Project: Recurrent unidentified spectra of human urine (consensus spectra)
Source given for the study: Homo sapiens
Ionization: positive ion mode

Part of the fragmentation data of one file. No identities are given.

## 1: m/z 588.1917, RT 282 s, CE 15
72.876:35|104.888:38|113.971:38|153.934:40|176.043:41|189.087:72|219.965:36|243.956:44|286.091:68|295.951:39|303.095:999|308.085:619|312.319:37|324.906:37|351.726:38|362.212:43|370.236:35|394.672:43|394.777:34|443.161:35|448.150:36|452.058:39|477.834:39|481.414:34|490.514:36|525.580:37|529.096:35|536.634:41

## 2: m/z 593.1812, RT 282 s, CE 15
176.043:99|308.085:999

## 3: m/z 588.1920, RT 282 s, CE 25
112.126:44|127.039:134|130.945:36|137.015:45|139.162:37|165.857:40|176.043:519|259.118:48|284.233:44|286.093:120|303.095:999|308.086:525|376.081:54|406.264:49|410.231:39|456.042:51|486.472:43|532.436:64|548.331:52

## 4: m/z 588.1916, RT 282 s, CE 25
51.066:34|81.063:37|127.039:113|176.043:532|182.102:31|243.958:57|255.859:30|270.217:30|272.040:25|286.092:65|288.044:35|303.075:51|303.095:999|306.026:38|308.086:473|362.067:42|383.926:36|400.912:37|438.484:33|495.345:36|531.672:32|574.527:34

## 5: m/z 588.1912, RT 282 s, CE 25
75.949:20|123.151:34|124.853:27|127.039:419|176.043:429|189.087:35|198.862:22|286.092:237|303.073:52|303.095:999|308.034:42|308.085:485|362.065:36|374.985:29|412.124:107|417.674:33|424.907:36|429.938:30|446.844:32|459.189:29|487.189:30|519.617:34|544.803:30|550.018:27|552.910:33

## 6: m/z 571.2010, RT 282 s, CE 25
55.034:37|66.031:22|99.099:39|101.061:40|112.051:40|154.061:999|170.164:39|178.227:132|216.777:32|244.980:35|254.970:47|293.044:56|317.209:45|362.776:39|407.074:37|511.216:40

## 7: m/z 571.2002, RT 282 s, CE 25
112.051:47|154.061:999|176.044:23|286.104:32

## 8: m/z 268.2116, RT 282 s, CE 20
57.070:30|74.097:999|89.060:27|133.086:26|136.062:23|195.123:96|222.008:42|224.023:21|224.997:23|226.002:36|226.131:48|240.018:80|244.012:23|244.886:39|244.975:135|245.011:21

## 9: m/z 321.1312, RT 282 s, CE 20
98.984:28|106.990:24|123.149:18|130.037:21|134.984:16|162.017:24|206.017:25|231.972:39|233.278:14|283.052:61|290.679:21|297.065:30|298.964:93|303.057:16|316.975:98|318.157:27|321.132:999

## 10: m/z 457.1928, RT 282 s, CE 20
177.139:21|223.144:66|251.139:48|385.160:116|387.932:41|397.161:999

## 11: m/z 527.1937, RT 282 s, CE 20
58.052:45|63.932:48|154.061:64|176.043:270|186.847:50|202.118:84|231.077:46|242.101:49|247.047:51|303.831:48|308.085:999|333.856:52|352.354:48|395.142:78|412.140:48|434.450:47|456.323:44|515.814:39

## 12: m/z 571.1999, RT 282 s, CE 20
61.946:26|85.028:38|154.061:999|176.043:36|187.071:27|188.001:25|198.880:27|213.258:25|219.846:24|286.104:88|310.952:24|407.995:23|517.755:24

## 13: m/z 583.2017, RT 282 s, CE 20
303.095:999|339.061:20|489.118:33

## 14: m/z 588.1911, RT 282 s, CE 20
55.007:44|75.938:26|99.864:24|127.039:389|133.115:36|154.061:45|176.043:221|181.826:31|196.923:40|215.951:28|220.118:44|234.873:52|259.177:48|282.256:45|286.092:473|303.072:127|303.095:999|308.032:70|308.085:705|350.015:30|412.124:181|425.986:43|477.960:39|495.744:42

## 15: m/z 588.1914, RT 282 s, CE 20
70.957:35|98.065:33|127.039:39|153.147:37|176.043:191|178.228:72|189.088:39|303.095:999|308.032:38|308.085:605|333.909:20|339.033:31|458.862:32|465.745:45|480.178:38|541.932:38|578.631:36

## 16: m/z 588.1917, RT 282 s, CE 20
65.979:46|127.039:85|176.043:219|189.087:113|211.981:43|243.957:91|253.871:39|286.091:119|297.857:42|303.095:999|308.086:706|357.212:44|366.078:51|385.970:40|391.904:40|399.679:43|407.189:46|502.099:39|542.302:42|581.023:40|583.283:46

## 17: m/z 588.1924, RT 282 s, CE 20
71.074:20|96.953:22|102.936:24|114.860:21|123.074:21|127.039:99|163.976:20|176.043:211|189.088:33|199.973:20|215.134:22|243.958:25|269.805:24|286.093:116|303.073:51|303.096:999|308.086:636|328.095:24|376.082:40|376.385:21|412.124:25|423.900:21|424.677:23|456.038:40|456.137:29

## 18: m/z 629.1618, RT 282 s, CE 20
144.066:44|169.083:31|203.042:28|270.068:34|366.050:105|370.132:32|400.036:43|407.076:38|408.061:48|418.068:55|436.076:40|449.088:188|500.529:37|569.130:999|579.449:32|587.139:87

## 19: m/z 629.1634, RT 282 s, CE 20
56.054:34|195.977:36|202.968:45|283.749:36|366.050:101|367.027:66|381.108:60|393.932:67|408.061:76|437.213:70|449.087:155|485.078:69|513.457:62|542.249:64|569.130:999|587.143:90

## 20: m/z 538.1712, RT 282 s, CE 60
56.965:104|128.002:113|134.012:116|142.017:56|146.012:590|155.823:66|155.997:95|160.028:61|164.023:999|172.042:57|174.007:195|174.044:55|176.223:57|182.033:97|200.059:140|210.044:171|218.070:211|228.054:357|234.044:149|240.054:58|248.058:60|258.044:142|258.065:94|275.070:60|276.054:486|276.075:150|294.065:215|485.554:57

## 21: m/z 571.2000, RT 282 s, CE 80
56.049:20|68.050:31|69.045:25|70.065:44|84.044:23|86.060:47|95.024:39|112.051:999|227.992:20

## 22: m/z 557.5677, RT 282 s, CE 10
57.952:18|64.959:12|72.919:21|99.084:15|148.835:11|178.225:45|217.081:34|236.756:24|245.077:183|320.814:21|354.166:23|464.667:20|477.038:44|557.567:999

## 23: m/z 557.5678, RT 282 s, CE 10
69.943:26|137.954:17|178.214:27|217.082:51|224.222:31|245.077:211|256.092:30|275.955:27|277.772:34|301.371:27|316.113:58|354.166:51|364.884:29|417.505:28|435.356:32|441.154:29|444.489:24|456.458:32|462.278:27|468.104:28|476.211:37|477.038:55|482.875:32|551.899:68|557.568:999

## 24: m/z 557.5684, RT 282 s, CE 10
90.070:19|90.082:15|118.065:26|119.001:27|125.943:14|208.114:24|217.082:81|245.077:191|269.145:28|287.327:27|316.113:63|323.284:23|366.827:28|393.081:25|441.052:23|542.572:22|551.898:46|557.568:999

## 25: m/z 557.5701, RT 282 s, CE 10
156.858:22|161.091:14|171.947:12|178.225:65|179.912:21|188.799:23|188.989:24|213.939:21|217.082:37|245.077:161|269.721:24|403.429:16|403.871:23|477.041:33|490.054:22|510.369:23|557.568:999

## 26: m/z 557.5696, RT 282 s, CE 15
104.023:30|118.884:31|195.879:46|205.838:41|208.768:32|217.082:435|222.774:40|245.077:999|246.080:56|306.152:41|316.115:130|393.090:49|436.946:48|477.038:64|490.372:44|532.017:42|537.254:44|552.234:54|557.569:643

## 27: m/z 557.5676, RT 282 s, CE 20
88.040:35|103.971:33|105.124:35|133.062:29|174.199:33|181.061:93|199.071:89|217.082:804|218.085:58|239.832:27|245.020:29|245.077:999|246.081:83|256.094:42|279.938:33|298.103:48|316.114:151|327.120:38|339.142:32|352.978:30|373.136:29|396.704:31|424.755:31|476.978:46|482.108:59|545.563:44|557.569:66

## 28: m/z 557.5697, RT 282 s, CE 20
88.039:54|127.030:25|181.061:78|199.072:112|217.082:819|218.086:56|245.077:999|246.081:119|316.115:162|317.119:31|350.002:29|353.355:26|411.364:26|446.002:27|448.943:25|470.537:24|481.010:24|501.166:25|503.728:22|551.566:30|551.897:35|557.569:77

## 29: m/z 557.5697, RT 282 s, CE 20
134.940:27|150.883:25|181.061:81|199.072:83|206.153:23|217.082:656|218.085:40|220.816:28|223.967:29|231.990:21|245.077:999|246.081:71|286.103:30|316.114:175|342.994:31|354.168:61|383.898:27|395.963:29|418.065:29|456.780:27|539.946:30|544.669:31|545.897:32|551.082:33|551.902:33|552.231:40|553.462:30|557.570:82

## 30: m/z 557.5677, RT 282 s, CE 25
84.045:36|88.039:53|102.055:38|129.102:35|147.113:24|181.061:185|185.055:24|199.071:139|200.074:25|217.082:999|218.085:60|245.077:867|246.080:62|248.161:50|256.092:23|270.109:25|298.103:24|300.049:27|316.115:53|335.192:51|399.187:30|448.716:59|476.978:35|506.226:28|541.746:39
